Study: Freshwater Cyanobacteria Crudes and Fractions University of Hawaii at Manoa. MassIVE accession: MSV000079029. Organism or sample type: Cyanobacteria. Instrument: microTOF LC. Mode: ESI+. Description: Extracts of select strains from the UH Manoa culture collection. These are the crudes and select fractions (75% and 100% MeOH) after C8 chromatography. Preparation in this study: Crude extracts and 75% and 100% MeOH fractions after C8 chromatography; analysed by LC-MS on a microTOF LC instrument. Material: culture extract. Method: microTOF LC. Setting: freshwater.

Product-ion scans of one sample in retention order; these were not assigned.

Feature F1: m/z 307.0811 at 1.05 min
strong (>30%): 307.080 289.042
medium (5-30%): 305.161 291.083 281.923 275.094 265.989 265.905 265.038 264.913 264.011 263.902 262.078 261.933 261.094 258.960 249.871 249.066 246.157 245.907 244.948 243.056 237.887 227.887 224.016 219.026 215.100 215.026 213.039 209.869 207.035 194.945 177.033 173.053 169.059 168.927

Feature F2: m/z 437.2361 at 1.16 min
strong (>30%): 437.239
medium (5-30%): 435.204 395.757 350.227 335.872 333.225 332.213 331.343 331.219 313.213 250.975 249.066 245.897 245.062
weak (<5%): 399.863 379.009 378.860 376.457 368.871 351.935 351.123 351.003 339.233 329.099 327.963 323.970 295.198 289.117 288.154 273.141 251.090 241.103 233.006 226.063 198.934 141.031

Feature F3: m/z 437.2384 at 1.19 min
strong (>30%): 437.237
medium (5-30%): 435.229 425.895 395.217 395.136 393.263 365.127 359.026 343.036 340.079 334.903 334.331 333.260 331.216 330.855 328.968 324.934 314.924 313.200 311.011 303.958 271.112 256.096 252.923 250.123 243.056 213.067 209.085 201.053 189.843
weak (<5%): 416.846 391.066 360.865 296.129 197.051 189.080

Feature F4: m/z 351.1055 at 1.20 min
strong (>30%): 351.108 305.125 291.050 256.913
medium (5-30%): 335.054 334.075 329.095 327.006 315.059 313.939 313.229 300.953 297.843 291.899 289.031 286.943 277.051 273.341 272.878 268.045 265.048 263.076 261.109 259.094 254.874 245.032 240.074 238.905 237.102 232.024 223.044 222.930 197.015 176.059 169.043 158.024

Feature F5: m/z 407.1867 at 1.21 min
strong (>30%): 407.186
medium (5-30%): 405.215 349.181 346.326 326.199 316.147 301.086 288.955 280.971 277.095 253.035 252.934 245.075 240.067 234.956 232.938 231.064 229.072
weak (<5%): 398.145 386.980 366.993 351.201 341.232 341.031 333.096 328.078 326.971 306.374 303.213 293.939 243.126 225.048 223.086 208.910 203.946 195.034

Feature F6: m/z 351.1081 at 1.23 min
strong (>30%): 351.106 349.177 289.042 261.107 231.088
medium (5-30%): 348.194 347.168 324.153 323.144 317.009 314.008 307.938 307.055 306.136 301.046 291.932 290.040 281.335 272.899 268.933 267.972 265.952 255.026 252.929 251.041 245.897 245.028 242.987 239.075 237.042 235.090 221.068 216.909 212.956 207.044 204.994

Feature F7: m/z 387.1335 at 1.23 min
strong (>30%): 324.084 231.057
medium (5-30%): 385.023 384.364 374.863 372.349 367.010 349.989 348.291 347.027 341.153 336.397 332.829 325.122 324.999 310.909 309.158 298.074 297.106 292.902 283.123 262.140 261.140 256.971 250.870 250.073 249.076 247.930 247.069 243.046 241.013 213.044 211.099 210.082 197.982 171.029

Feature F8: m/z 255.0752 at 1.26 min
strong (>30%): 252.956 234.954
medium (5-30%): 253.126 247.078 243.056 238.999 237.993 236.957 235.959 233.044 231.064 227.060 225.038 219.026 218.941 216.934 212.993 208.919 205.890 199.924 198.925 185.955 180.930
weak (<5%): 253.268

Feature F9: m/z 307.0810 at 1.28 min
strong (>30%): 307.084
medium (5-30%): 286.954 263.908 235.064 221.087 205.077
weak (<5%): 305.172 287.905 287.149 286.771 286.091 283.048 282.919 281.912 270.032 263.194 253.975 253.055 247.048 243.056 237.887 237.042 236.208 230.057 229.024 227.883 225.048 224.895 222.055 220.936 216.893 213.049 210.266 206.860 199.060 172.006

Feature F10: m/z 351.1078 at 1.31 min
strong (>30%): 351.106
medium (5-30%): 317.065 313.940 305.128 284.089 279.109 278.977 276.914 267.962 262.925 261.105 261.014 258.971 256.933 255.067 245.068 244.094 235.083 232.063 217.078 169.054
weak (<5%): 333.050 311.944 302.104 294.060 291.201 253.958 253.055 249.136 234.949 233.055 231.063 227.974 225.038 175.046 172.031

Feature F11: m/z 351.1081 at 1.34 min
strong (>30%): 351.107 305.128
medium (5-30%): 348.167 336.222 329.952 309.091 307.077 306.921 306.129 299.893 297.898 294.924 293.148 288.068 280.106 274.893 274.035 271.028 268.975 266.992 261.099 259.104 258.940 255.882 255.077 252.984 249.072 231.085 230.938 219.092 217.074 213.039 204.028 195.034 174.069 170.064

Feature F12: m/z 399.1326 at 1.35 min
strong (>30%): 397.153 331.215 318.873 313.199 297.887 261.063 244.075 243.059 225.045 217.079
medium (5-30%): 386.880 375.245 356.880 354.895 352.857 343.118 338.881 332.220 315.048 314.223 305.126 281.944 276.904 272.878 256.872 254.095 249.056 245.951 236.934 235.090 234.907 231.064 225.861 211.038 203.955 183.020

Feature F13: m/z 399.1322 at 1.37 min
strong (>30%): 399.133 333.032 331.213 323.832 313.229 273.099 261.063 247.038 244.061 243.054 225.044 218.084 217.077 199.072
medium (5-30%): 397.115 360.937 357.880 346.883 338.857 327.029 320.956 320.889 317.179 312.091 304.076 295.198 287.002 282.019 270.944 265.121 265.038 256.875 249.076 213.114 189.036 169.093

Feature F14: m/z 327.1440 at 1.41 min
strong (>30%): 327.147 307.051 289.035 243.057 225.050 217.076
medium (5-30%): 310.101 309.039 308.042 291.040 286.933 281.923 279.061 271.112 265.043 264.001 263.908 261.902 261.073 260.971 255.964 247.031 244.071 240.043 236.091 229.024 226.043 218.084 209.878 199.050 197.051 181.055 175.029 159.043 155.001 139.009

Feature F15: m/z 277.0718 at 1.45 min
strong (>30%): 234.954
medium (5-30%): 258.954 252.959 238.950 236.957 235.963 217.944 216.946 208.928 198.932 180.930 140.985
weak (<5%): 259.155 257.966 256.954 255.964 254.111 253.965 251.911 250.961 248.071 241.083 235.103 232.063 227.070 226.149 226.053 218.932 216.139 213.057 205.040 200.926 194.918 182.922 175.004 163.006

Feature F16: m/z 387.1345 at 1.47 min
strong (>30%): 385.145 367.138 367.014 349.137 348.999 321.119 261.064 231.057 213.046 206.073
medium (5-30%): 372.669 368.145 358.906 356.025 355.012 352.917 341.153 337.004 336.912 334.961 329.176 323.878 323.152 323.018 316.997 305.136 293.099 291.867 289.140 285.973 274.946 272.994 249.066 229.081 217.084 187.069

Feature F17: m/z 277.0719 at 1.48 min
strong (>30%): 234.953 198.937
medium (5-30%): 277.070 270.975 260.810 258.957 254.965 253.958 252.967 248.133 245.068 240.948 238.074 236.956 235.959 235.087 222.997 217.950 216.945 213.039 207.035 196.041 183.037 180.930 175.029 155.049
weak (<5%): 261.016 238.999 229.014 218.074 205.049 201.062 199.938 195.025 182.921 171.046

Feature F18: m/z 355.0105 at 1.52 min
strong (>30%): 312.928 295.044 294.923 275.982
medium (5-30%): 334.926 333.341 330.056 313.207 309.017 304.803 296.920 292.985 288.945 275.038 272.078 267.023 261.923 259.084 256.977 253.033 252.954 251.223 245.178 235.083 234.985 232.944 231.061 225.057 215.082 212.045 210.045 203.010 200.060 195.007 173.086 159.059

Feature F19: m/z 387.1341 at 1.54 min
strong (>30%): 295.045 249.069 231.056 213.045
medium (5-30%): 387.136 372.792 363.303 356.988 355.028 337.005 331.134 329.952 329.030 327.075 325.992 316.850 308.845 293.011 290.007 280.961 273.847 269.990 269.017 267.847 246.968 244.031 241.010 239.016 234.956 230.948 228.099 211.062 200.953 195.035 176.915 175.004

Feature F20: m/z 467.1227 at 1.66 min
strong (>30%): 467.123 372.881 372.850 355.135 341.243 285.034 253.048 249.067 231.052 215.019
medium (5-30%): 426.329 408.218 401.126 397.661 396.861 385.051 375.122 371.415 370.457 369.440 366.420 334.098 323.855 322.903 314.935 312.046 297.062 291.083 274.122 273.837 267.025 251.082 245.018 242.947 204.985 195.040

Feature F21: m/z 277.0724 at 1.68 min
strong (>30%): 277.069 252.972 234.956 216.945 198.931
medium (5-30%): 269.058 268.881 258.952 257.966 248.121 240.968 236.956 235.959 233.094 230.938 217.945 217.066 215.063 213.046 210.923 210.183 208.928 201.062 199.933 197.060 196.988 188.073 182.916 176.906 175.046
weak (<5%): 275.115 260.944 242.947 232.063 210.017 199.051

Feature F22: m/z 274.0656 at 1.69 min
strong (>30%): 252.966 234.953
medium (5-30%): 271.164 260.152 235.947 231.054 217.942 216.942 215.063 208.928 198.934 195.031 180.922 177.025 167.043 151.020 149.029
weak (<5%): 258.950 256.780 252.052 249.056 239.956 236.944 236.767 236.199 234.863 233.805 211.794 203.091 201.089 200.222 199.798 187.026

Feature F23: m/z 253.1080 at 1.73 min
strong (>30%): 234.954
medium (5-30%): 251.122 251.019 244.260 238.987 237.081 236.950 235.983 235.079 231.060 224.083 222.093 219.007 217.929 217.106 216.941 216.046 215.063 213.049 199.939 198.928 182.098 180.930 149.029
weak (<5%): 253.106 250.799 241.925 237.985 219.914 204.931 196.032 180.836 154.819

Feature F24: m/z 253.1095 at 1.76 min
strong (>30%): 238.999 235.987 234.953 180.922
medium (5-30%): 251.112 251.017 249.076 239.985 237.992 236.982 235.171 232.938 231.054 230.977 229.748 218.925 217.059 216.943 216.102 208.882 202.955 201.939 198.928 198.054
weak (<5%): 238.300 234.117 233.834 199.816 183.918

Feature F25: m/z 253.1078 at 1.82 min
strong (>30%): 253.108 237.990 234.955 216.944 201.026 198.927
medium (5-30%): 251.020 249.056 239.989 238.772 235.985 234.780 233.980 232.938 232.063 231.045 219.092 218.046 217.040 216.042 213.049 199.096 185.052 183.046 181.085 180.924 178.078 155.081
weak (<5%): 236.101

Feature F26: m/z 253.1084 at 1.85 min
strong (>30%): 237.995 236.962 235.993 234.953 231.054 198.931
medium (5-30%): 251.126 251.014 249.066 246.998 245.078 239.979 239.127 238.999 235.112 233.961 230.938 218.046 217.049 216.950 215.054 214.949 213.049 210.183 209.039 208.146 201.035 199.231 196.032 193.038 192.965 188.940 185.929 181.102 168.919 167.909

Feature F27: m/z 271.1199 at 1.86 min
strong (>30%): 271.120 269.184 269.111 267.899 267.117 265.038 249.070 247.045 243.046 238.930 231.057 229.014 228.109 214.055 213.045 195.034 194.945 189.054 187.069 186.938
medium (5-30%): 255.057 248.985 248.814 227.185 212.974 175.037 149.068

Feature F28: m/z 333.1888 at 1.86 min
strong (>30%): 333.187
medium (5-30%): 312.930 311.067 295.039 294.913 293.055 289.107 277.892 277.052 276.907 270.126 262.088 260.923 259.114 258.904 249.060 248.031 244.121 242.143 233.133 231.058 229.092 229.010 227.060 217.877 213.045 209.076 207.099 202.955 201.014 196.094 196.034 194.989 193.040 179.058 176.034

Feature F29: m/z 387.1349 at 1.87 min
strong (>30%): 249.071 231.058 213.043
medium (5-30%): 387.141 385.230 378.922 355.006 353.911 349.119 346.895 337.017 331.401 328.055 321.073 320.105 309.013 305.048 303.091 299.970 299.153 297.920 295.045 282.980 277.035 259.987 252.164 247.098 245.068 223.035 220.037 210.996 195.039 187.026 177.093 176.906 153.024

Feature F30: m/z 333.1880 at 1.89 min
strong (>30%): 333.193
medium (5-30%): 312.928 295.048 294.922 277.038 270.084 258.898 249.069 243.086 232.063 231.056 215.082 213.045
weak (<5%): 313.929 297.964 291.888 290.898 281.121 271.093 265.079 262.894 260.913 253.908 246.157 245.088 228.099 223.921 222.074 221.994 214.045 205.046 198.934 195.042 185.061 171.063 153.032
